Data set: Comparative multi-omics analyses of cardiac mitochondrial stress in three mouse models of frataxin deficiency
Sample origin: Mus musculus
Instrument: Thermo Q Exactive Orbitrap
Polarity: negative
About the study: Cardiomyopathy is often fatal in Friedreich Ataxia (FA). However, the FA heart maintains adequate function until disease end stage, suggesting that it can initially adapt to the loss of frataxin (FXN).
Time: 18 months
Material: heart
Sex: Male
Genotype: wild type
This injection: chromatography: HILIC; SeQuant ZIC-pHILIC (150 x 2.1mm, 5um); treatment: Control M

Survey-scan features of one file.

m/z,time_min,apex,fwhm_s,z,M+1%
306.033,7.82,9.0e4,11,-,-
187.010,7.82,5.5e4,93,-,-
312.112,7.82,2.5e4,6,-,-
137.010,7.82,1.9e4,25,-,-
103.004,7.82,1.6e4,42,-,-
137.967,7.82,1.6e4,8,-,-
216.992,7.82,1.6e4,6,-,-
132.868,7.82,1.5e4,10,-,-
262.995,7.82,1.4e4,10,-,-
138.002,7.82,1.4e4,9,-,-
230.047,7.84,9.9e4,13,-,-
290.055,7.84,5.6e4,13,-,-
220.996,7.84,5.5e4,115,-,-
103.044,7.84,4.6e4,13,-,-
388.036,7.84,4.4e4,13,-,-
233.022,7.84,3.0e4,15,-,-
282.119,7.84,2.8e4,18,-,-
372.058,7.84,2.5e4,13,-,-
464.021,7.84,1.8e4,10,-,-
165.077,7.84,1.7e4,10,-,-
125.044,7.84,1.7e4,39,-,-
141.011,7.84,1.7e4,10,-,-
239.140,7.84,1.4e4,26,-,-
155.002,7.87,1.5e5,32,-,-
202.026,7.87,1.2e5,97,1,17
150.042,7.87,3.4e4,24,-,-
286.097,7.87,3.0e4,11,-,-
188.035,7.87,2.0e4,151,-,-
97.029,7.87,1.8e4,14,-,-
148.050,7.87,1.6e4,9,-,-
206.002,7.87,1.5e4,8,-,-
209.989,7.89,3.2e4,37,-,-
100.012,7.89,1.8e4,90,-,-
192.023,7.89,1.6e4,14,-,-
121.031,7.91,3.4e4,131,-,-
178.978,7.91,2.2e4,39,-,-
119.039,7.91,2.0e4,6,-,-
169.025,7.91,1.7e4,10,-,-
213.067,7.91,1.5e4,11,-,-
187.015,7.93,2.1e4,8,-,-
154.062,7.93,1.9e4,10,-,-
269.212,7.93,1.8e4,20,-,-
89.001,7.95,7.3e4,5,-,-
405.002,7.95,2.8e4,5,-,-
162.077,7.95,1.7e4,8,-,-
174.019,7.95,1.7e4,14,-,-
168.041,7.95,1.4e4,13,-,-
435.013,7.97,3.1e4,4,-,-
411.019,7.97,2.6e4,9,-,-
118.030,7.97,1.6e4,15,-,-
116.043,7.99,2.3e4,109,-,-
343.050,8.01,3.8e4,7,-,-
148.980,8.01,3.1e4,6,-,-
125.900,8.01,2.8e4,12,-,-
465.023,8.01,2.5e4,9,-,-
143.046,8.03,3.2e4,7,-,-
157.012,8.03,3.1e4,12,-,-
139.033,8.03,2.9e4,12,-,-
328.045,8.03,2.9e4,9,-,-
144.045,8.03,2.7e4,19,-,-
262.048,8.05,3.7e4,18,-,-
419.048,8.05,2.8e4,10,-,-
146.983,8.07,1.0e5,21,-,-
293.033,8.07,7.9e4,9,-,-
248.017,8.07,6.2e4,23,-,-
172.031,8.07,5.6e4,16,-,-
154.025,8.07,4.8e4,21,-,-
121.944,8.07,4.7e4,57,-,-
86.025,8.07,4.2e4,18,-,-
146.082,8.09,9.4e4,14,-,-
359.027,8.09,9.2e4,23,-,-
123.902,8.09,8.7e4,131,-,-
217.012,8.09,6.3e4,15,-,-
233.078,8.09,4.2e4,15,-,-
269.055,8.09,2.3e4,14,-,-
208.054,8.09,1.9e4,17,-,-
126.998,8.12,1.5e5,7,-,-
263.040,8.12,1.1e5,25,-,-
281.051,8.12,1.0e5,22,-,-
92.032,8.12,6.3e4,17,-,-
313.051,8.12,2.5e4,14,-,-
217.083,8.12,2.3e4,10,-,-
119.037,8.12,2.1e4,14,-,-
172.061,8.14,4.2e4,12,-,-
151.026,8.14,2.1e4,7,-,-
125.900,8.14,1.9e4,14,-,-
389.037,8.16,8.0e4,18,-,-
280.067,8.16,7.8e4,23,-,-
203.014,8.16,4.5e4,20,-,-
296.073,8.16,2.4e4,15,-,-
126.998,8.18,1.2e5,9,-,-
174.002,8.18,6.4e4,18,-,-
395.042,8.18,1.6e4,14,-,-
187.049,8.20,1.5e5,15,-,-
101.035,8.20,4.1e4,7,-,-
135.031,8.22,8.9e4,16,-,-
278.027,8.22,5.0e4,14,-,-
138.031,8.22,4.6e4,6,-,-
222.969,8.22,4.1e4,21,-,-
283.041,8.22,3.6e4,17,-,-
411.020,8.22,2.0e4,11,-,-
255.108,8.24,5.5e4,6,-,-
150.042,8.24,4.1e4,9,-,-
419.035,8.24,3.5e4,9,-,-
263.094,8.24,2.0e4,10,-,-
112.054,8.24,1.9e4,5,-,-
329.016,8.26,9.5e4,28,-,-
389.025,8.26,3.0e4,27,-,-
155.001,8.28,1.5e5,5,-,-
134.895,8.28,1.4e5,65,-,-
313.039,8.28,5.6e4,10,-,-
256.236,8.28,3.2e4,4,-,-
133.031,8.28,1.8e4,11,-,-
182.049,8.30,1.5e5,11,-,-
201.053,8.30,1.0e5,10,-,-
94.972,8.30,8.1e4,250,-,-
125.900,8.30,3.7e4,5,-,-
144.981,8.30,1.5e4,7,-,-
225.098,8.32,6.0e4,7,-,-
405.003,8.32,4.0e4,11,-,-
203.050,8.32,3.5e4,9,-,-
234.033,8.32,2.7e4,14,-,-
290.945,8.32,2.4e4,7,-,-
229.000,8.32,1.7e4,9,-,-
229.997,8.34,3.2e4,12,-,-
100.012,8.34,2.4e4,7,-,-
209.989,8.34,2.3e4,15,-,-
305.023,8.34,2.2e4,12,-,-
119.947,8.36,9.7e4,58,-,-
283.028,8.36,8.3e4,31,-,-
274.061,8.36,4.9e4,12,-,-
198.074,8.36,4.5e4,10,-,-
299.092,8.36,4.1e4,6,-,-
258.083,8.36,2.8e4,10,-,-
114.002,8.36,2.5e4,11,-,-
96.987,8.36,2.3e4,9,-,-
228.072,8.36,1.4e4,6,-,-
292.031,8.38,4.4e4,17,-,-
456.995,8.38,2.4e4,9,-,-
121.040,8.38,2.3e4,7,-,-
194.046,8.38,2.2e4,23,-,-
185.046,8.38,2.2e4,9,-,-
153.067,8.38,2.0e4,7,-,-
119.025,8.40,1.8e4,9,-,-
256.068,8.42,4.0e4,12,-,-
111.028,8.42,2.7e4,58,-,-
299.161,8.42,2.5e4,12,-,-
174.012,8.42,2.3e4,11,-,-
128.018,8.42,2.2e4,9,-,-
171.041,8.42,2.2e4,21,-,-
283.088,8.42,2.0e4,20,-,-
146.011,8.42,2.0e4,14,-,-
152.071,8.42,2.0e4,20,-,-
168.078,8.44,7.9e4,15,-,-
272.045,8.44,3.4e4,12,-,-
125.900,8.44,3.0e4,7,-,-
255.012,8.44,1.6e4,26,-,-
85.004,8.44,1.5e4,7,-,-
237.008,8.46,4.3e4,31,-,-
177.967,8.46,3.5e4,23,-,-
196.059,8.46,2.3e4,7,-,-
208.054,8.46,1.7e4,16,-,-
272.026,8.46,1.6e4,7,-,-
361.989,8.48,3.6e4,20,-,-
345.080,8.48,2.4e4,10,-,-
215.994,8.48,1.6e4,6,-,-
97.041,8.48,1.4e4,21,-,-
217.083,8.50,6.2e4,11,-,-
178.014,8.50,5.6e4,147,-,-
147.066,8.50,5.5e4,17,-,-
202.029,8.50,3.2e4,11,-,-
190.026,8.50,2.8e4,107,-,-
147.963,8.50,1.9e4,14,-,-
168.041,8.50,1.7e4,23,-,-
103.004,8.50,1.6e4,10,-,-
187.014,8.50,1.6e4,10,-,-
152.002,8.52,1.1e5,16,-,-
263.015,8.52,3.5e4,18,-,-
173.118,8.52,2.3e4,91,-,-
113.026,8.52,1.7e4,9,-,-
145.062,8.52,1.6e4,15,-,-
225.926,8.55,8.7e4,15,-,-
209.949,8.55,5.1e4,15,-,-
162.077,8.55,2.6e4,11,-,-
211.082,8.55,2.3e4,14,-,-
309.015,8.55,2.0e4,10,-,-
118.030,8.55,1.7e4,36,-,-
300.009,8.55,1.6e4,16,-,-
200.056,8.55,1.6e4,9,-,-
206.974,8.57,4.9e4,17,-,-
181.062,8.57,2.6e4,100,-,-
441.017,8.57,2.2e4,23,-,-
191.035,8.57,1.9e4,32,-,-
162.056,8.57,1.9e4,48,-,-
197.045,8.57,1.8e4,18,-,-
199.134,8.57,1.6e4,31,-,-
127.076,8.57,1.6e4,9,-,-
90.010,8.57,1.5e4,7,-,-
202.014,8.57,1.4e4,7,-,-
89.045,8.59,1.0e5,7,-,-
213.124,8.59,7.0e4,14,-,-
304.955,8.59,3.3e4,18,-,-
228.084,8.59,2.5e4,14,-,-
284.267,8.59,2.5e4,31,-,-
149.035,8.59,1.8e4,32,-,-
244.985,8.59,1.7e4,28,-,-
459.969,8.59,1.5e4,18,-,-
204.000,8.61,1.1e5,22,-,-
301.980,8.61,9.4e4,23,-,-
169.017,8.61,7.5e4,14,-,-
213.013,8.61,5.4e4,12,-,-
210.038,8.61,4.0e4,10,-,-
149.988,8.61,3.8e4,22,-,-
377.966,8.61,3.8e4,20,-,-
273.146,8.61,3.4e4,14,-,-
195.933,8.61,3.0e4,23,-,-
286.024,8.61,2.9e4,9,-,-
383.983,8.61,2.6e4,26,-,-
121.004,8.61,2.2e4,30,-,-
178.978,8.61,2.2e4,36,-,-
208.119,8.61,2.0e4,7,-,-
128.030,8.61,1.8e4,31,-,-
162.940,8.61,1.8e4,15,-,-
174.019,8.61,1.7e4,22,-,-
144.038,8.61,1.7e4,32,-,-
222.952,8.63,1.2e5,20,-,-
150.001,8.63,5.1e4,5,-,-
290.136,8.63,5.0e4,11,-,-
263.117,8.63,3.3e4,11,-,-
217.014,8.63,2.4e4,85,-,-
163.999,8.63,2.0e4,92,-,-
273.076,8.63,2.0e4,22,-,-
380.941,8.63,2.0e4,16,-,-
108.020,8.63,1.8e4,18,-,-
286.003,8.65,4.4e4,18,-,-
152.023,8.65,3.3e4,17,-,-
125.900,8.65,2.9e4,17,-,-
109.008,8.65,2.5e4,15,-,-
89.037,8.65,2.3e4,18,-,-
205.025,8.65,2.1e4,39,-,-
386.958,8.65,1.7e4,6,-,-
359.014,8.67,6.8e4,28,-,-
148.970,8.67,3.1e4,18,-,-
116.043,8.67,2.3e4,38,-,-
443.992,8.67,1.8e4,11,-,-
175.051,8.67,1.6e4,17,-,-
374.992,8.69,6.4e4,31,-,-
150.001,8.69,5.2e4,12,-,-
195.044,8.69,4.1e4,14,-,-
183.066,8.69,1.5e4,21,-,-
192.103,8.69,1.4e4,7,-,-
152.012,8.69,1.3e4,7,-,-
154.993,8.71,1.7e4,23,-,-
292.031,8.71,1.5e4,7,-,-
160.040,8.73,2.3e4,102,-,-
237.098,8.73,2.1e4,9,-,-
135.031,8.75,8.5e4,43,-,-
119.025,8.75,2.1e4,71,-,-
113.026,8.75,1.6e4,6,-,-
159.041,8.75,1.4e4,12,-,-
89.002,8.77,1.3e5,17,-,-
155.010,8.79,5.7e4,14,-,-
149.988,8.79,3.8e4,11,-,-
305.096,8.79,2.0e4,7,-,-
302.051,8.81,2.8e4,10,-,-
177.047,8.81,2.0e4,21,-,-
261.988,8.81,1.7e4,6,-,-
302.122,8.83,9.0e4,18,-,-
545.304,8.83,2.3e4,6,-,-
300.143,8.83,2.0e4,11,-,-
186.041,8.83,1.9e4,18,-,-
384.198,8.83,1.8e4,5,-,-
199.097,8.83,1.8e4,30,-,-
72.009,8.83,1.5e4,28,-,-
187.109,8.85,3.3e4,11,-,-
144.103,8.85,3.2e4,11,-,-
540.350,8.85,3.2e4,9,-,-
177.034,8.85,2.0e4,44,-,-
153.056,8.85,1.9e4,34,-,-
181.050,8.85,1.9e4,39,-,-
277.144,8.85,1.8e4,7,-,-
185.045,8.85,1.8e4,32,-,-
122.036,8.85,1.3e4,9,-,-
127.001,8.87,1.5e5,97,-,-
542.329,8.87,4.8e4,10,-,-
99.045,8.87,4.3e4,22,-,-
225.055,8.87,2.8e4,15,-,-
175.025,8.87,2.2e4,15,-,-
168.041,8.87,2.0e4,11,-,-
108.997,8.87,1.4e4,23,-,-
381.224,8.89,1.1e5,11,1,15
250.129,8.89,5.8e4,15,-,-
130.042,8.89,5.4e4,42,-,-
187.072,8.89,5.2e4,17,-,-
104.035,8.89,4.9e4,138,-,-
150.001,8.89,4.9e4,9,-,-
204.124,8.89,3.3e4,10,-,-
125.900,8.89,3.1e4,16,-,-
109.008,8.89,2.5e4,22,-,-
171.041,8.89,2.4e4,66,-,-
347.025,8.89,2.3e4,7,-,-
136.015,8.89,2.3e4,94,-,-
211.036,8.89,1.9e4,79,-,-
378.108,8.91,7.1e4,18,-,-
259.013,8.91,4.4e4,18,-,-
201.088,8.91,3.1e4,10,-,-
320.062,8.91,2.8e4,12,-,-
379.245,8.91,2.5e4,9,-,-
220.130,8.91,2.5e4,10,-,-
217.119,8.91,2.5e4,11,-,-
376.129,8.91,2.3e4,13,-,-
220.110,8.91,2.1e4,10,-,-
278.077,8.91,2.0e4,7,-,-
243.036,8.91,2.0e4,12,-,-
265.030,8.91,2.0e4,16,-,-
269.212,8.91,1.5e4,26,-,-
221.116,8.91,1.5e4,11,-,-
228.009,8.93,5.3e4,14,-,-
362.130,8.93,4.1e4,20,-,-
169.098,8.93,4.1e4,15,-,-
106.041,8.93,1.6e4,7,-,-
209.030,8.96,8.9e4,20,-,-
163.040,8.96,5.0e4,106,-,-
171.077,8.96,3.3e4,21,-,-
308.115,8.96,3.1e4,10,-,-
182.013,8.96,2.3e4,15,-,-
248.094,8.96,2.3e4,9,-,-
113.049,8.96,2.2e4,30,-,-
115.023,8.96,1.8e4,25,-,-
190.036,8.98,1.6e5,25,-,-
89.002,8.98,7.6e4,34,-,-
124.999,8.98,7.1e4,26,-,-
341.171,8.98,6.8e4,11,-,-
130.014,8.98,4.4e4,97,-,-
423.174,8.98,2.7e4,9,-,-
165.041,8.98,2.3e4,29,-,-
460.111,8.98,2.3e4,18,-,-
311.062,8.98,2.0e4,9,-,-
139.023,8.98,2.0e4,11,-,-
281.107,8.98,2.0e4,6,-,-
149.010,8.98,1.9e4,10,-,-
213.067,8.98,1.6e4,12,-,-
299.092,9.00,9.8e4,17,-,-
343.187,9.00,4.5e4,7,-,-
208.119,9.00,3.3e4,9,-,-
198.090,9.00,3.2e4,6,-,-
250.145,9.00,2.6e4,97,-,-
161.010,9.00,2.4e4,34,-,-
207.044,9.00,2.2e4,10,-,-
234.033,9.00,2.1e4,21,-,-
305.012,9.00,2.1e4,7,-,-
338.073,9.00,1.7e4,9,-,-
166.026,9.00,1.6e4,22,-,-
155.082,9.00,1.5e4,11,-,-
156.991,9.02,7.0e4,95,-,-
249.126,9.02,5.7e4,9,-,-
237.124,9.02,4.7e4,25,-,-
239.140,9.02,3.0e4,36,-,-
144.038,9.02,1.9e4,25,-,-
128.040,9.02,1.6e4,9,-,-
338.056,9.04,5.6e4,12,-,-
202.029,9.04,3.9e4,35,-,-
139.999,9.04,2.9e4,83,-,-
129.970,9.04,2.8e4,93,-,-
327.129,9.04,2.5e4,11,-,-
196.025,9.04,2.3e4,26,-,-
181.025,9.04,2.2e4,87,-,-
89.031,9.04,2.1e4,15,-,-
128.018,9.04,1.7e4,21,-,-
203.067,9.04,1.7e4,11,-,-
262.069,9.06,1.2e5,12,-,-
112.988,9.06,1.1e5,28,-,-
130.042,9.06,5.1e4,5,-,-
242.052,9.06,3.9e4,17,-,-
89.008,9.06,3.3e4,22,-,-
237.098,9.06,3.0e4,23,-,-
272.054,9.06,2.9e4,15,-,-
125.900,9.06,2.6e4,12,-,-
83.014,9.06,2.4e4,36,-,-
119.030,9.06,2.4e4,73,-,-
245.007,9.06,2.3e4,15,-,-
165.055,9.06,2.2e4,38,-,-
172.025,9.06,2.1e4,37,-,-
248.034,9.06,2.0e4,11,-,-
197.045,9.06,2.0e4,11,-,-
141.011,9.06,1.9e4,53,-,-
202.987,9.08,1.4e5,93,-,-
158.040,9.08,7.7e4,36,-,-
98.967,9.08,7.6e4,18,-,-
89.046,9.08,7.4e4,9,-,-
140.986,9.08,7.4e4,14,-,-
152.046,9.08,4.5e4,101,-,-
322.078,9.08,3.6e4,11,-,-
121.039,9.08,3.2e4,26,-,-
113.061,9.08,3.2e4,104,-,-
204.030,9.08,2.8e4,97,-,-
150.042,9.08,2.8e4,9,-,-
238.025,9.08,2.6e4,10,-,-
119.039,9.08,2.5e4,23,-,-
181.085,9.08,2.5e4,16,-,-
